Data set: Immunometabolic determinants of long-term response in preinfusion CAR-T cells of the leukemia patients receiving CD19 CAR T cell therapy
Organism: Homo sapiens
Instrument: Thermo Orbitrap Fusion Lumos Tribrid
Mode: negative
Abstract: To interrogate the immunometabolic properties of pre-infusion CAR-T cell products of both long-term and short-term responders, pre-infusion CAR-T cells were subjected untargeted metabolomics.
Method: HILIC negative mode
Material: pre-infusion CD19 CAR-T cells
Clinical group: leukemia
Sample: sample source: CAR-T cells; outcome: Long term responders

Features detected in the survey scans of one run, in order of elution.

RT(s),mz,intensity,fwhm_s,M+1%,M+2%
120,236.9531,3.0e4,8,-,-
121,160.9356,2.8e5,75,-,-
121,202.0491,8.4e4,7,-,-
122,121.0295,2.9e5,7,-,-
122,202.4757,6.4e4,11,-,-
122,275.0358,4.0e4,72,-,-
122,115.0400,3.1e5,4,-,-
122,88.0040,1.9e5,204,-,-
123,112.9991,2.8e5,6,-,-
123,202.0370,4.4e4,7,-,-
123,202.1126,3.1e4,11,-,-
123,123.9021,2.9e5,11,-,-
123,114.9492,1.1e5,125,-,-
123,173.9574,4.4e4,76,-,-
124,116.9342,3.3e5,5,-,-
124,88.0148,4.1e4,3,-,-
124,112.9899,1.1e5,6,-,-
125,287.9755,8.7e4,130,-,-
125,121.0295,3.3e5,9,-,-
125,168.0666,5.5e4,49,-,-
125,103.9567,5.5e4,85,-,-
125,202.8094,4.8e4,20,-,-
125,164.9513,3.6e4,47,-,-
125,148.9066,3.5e4,55,-,-
125,316.8902,3.2e4,51,-,-
126,202.0572,1.7e5,10,-,-
126,202.4724,7.4e4,4,-,-
126,130.0591,3.3e4,37,-,-
127,88.0150,4.9e4,17,-,-
128,94.9806,2.6e5,6,-,-
128,147.9465,1.2e5,103,-,-
128,129.0306,1.1e5,200,-,-
128,202.1087,6.2e4,2,-,-
128,257.9471,5.2e4,122,-,-
128,89.8136,3.5e4,5,-,-
129,115.0400,3.0e5,5,-,-
129,203.9727,4.2e4,205,-,-
130,112.9894,1.5e5,6,-,-
130,112.9817,5.4e4,5,-,-
131,115.0400,3.1e5,13,-,-
132,112.9827,6.2e4,9,-,-
132,85.0065,4.2e4,5,-,-
132,288.0089,1.1e5,51,-,-
132,135.9502,6.1e4,25,-,-
132,149.9447,5.5e4,77,-,-
132,215.0417,3.3e4,9,-,-
133,123.9021,2.8e5,10,-,-
133,202.0611,2.0e5,9,-,-
133,201.0711,7.5e4,13,-,-
133,243.1600,5.4e4,35,-,-
133,85.9996,5.0e4,108,-,-
133,149.9051,3.1e4,64,-,-
133,202.0483,6.8e4,6,-,-
133,179.0543,3.6e4,27,-,-
134,116.9342,3.2e5,3,-,-
134,208.9345,4.6e4,89,-,-
134,150.0561,2.9e4,84,-,-
135,112.9991,2.8e5,14,-,-
135,288.0184,5.0e4,131,-,-
135,305.9867,3.2e4,63,-,-
136,202.4756,8.7e4,7,-,-
137,116.9342,3.3e5,8,-,-
137,290.9969,4.2e4,148,-,-
137,112.0234,4.0e4,27,-,-
138,139.9381,2.1e5,27,-,-
138,112.9894,1.5e5,15,-,-
138,102.0098,8.6e4,192,-,-
139,202.4734,8.5e4,3,-,-
140,178.2915,4.0e4,4,-,-
140,123.9021,2.6e5,12,-,-
141,288.0130,1.1e5,204,-,-
141,161.0105,6.8e4,142,-,-
142,131.0350,5.9e4,19,-,-
142,88.0148,3.2e4,2,-,-
143,201.6827,6.4e4,16,-,-
143,202.0404,4.1e4,7,-,-
144,202.0895,3.3e5,9,-,-
144,115.0400,2.8e5,3,-,-
144,158.9463,5.6e4,30,-,-
145,88.0147,2.9e4,2,-,-
146,113.9943,9.9e4,20,-,-
147,93.0094,3.1e5,50,-,-
147,121.0295,3.0e5,8,-,-
147,202.0486,8.8e4,4,-,-
150,112.9892,1.4e5,5,-,-
150,158.9458,4.2e4,9,-,-
150,121.0295,2.8e5,4,-,-
151,123.9021,2.3e5,4,-,-
151,133.0852,6.7e4,31,-,-
151,113.9943,9.6e4,22,-,-
151,158.9466,4.8e4,21,-,-
152,115.0400,3.0e5,5,-,-
153,101.0244,2.4e5,7,-,-
153,204.0855,4.4e4,28,-,-
153,177.0751,4.3e4,23,-,-
153,232.9793,3.2e4,21,-,-
153,353.0489,6.8e4,41,-,-
153,163.1328,5.3e4,25,-,-
154,136.1219,7.6e4,41,-,-
154,116.9342,3.2e5,15,-,-
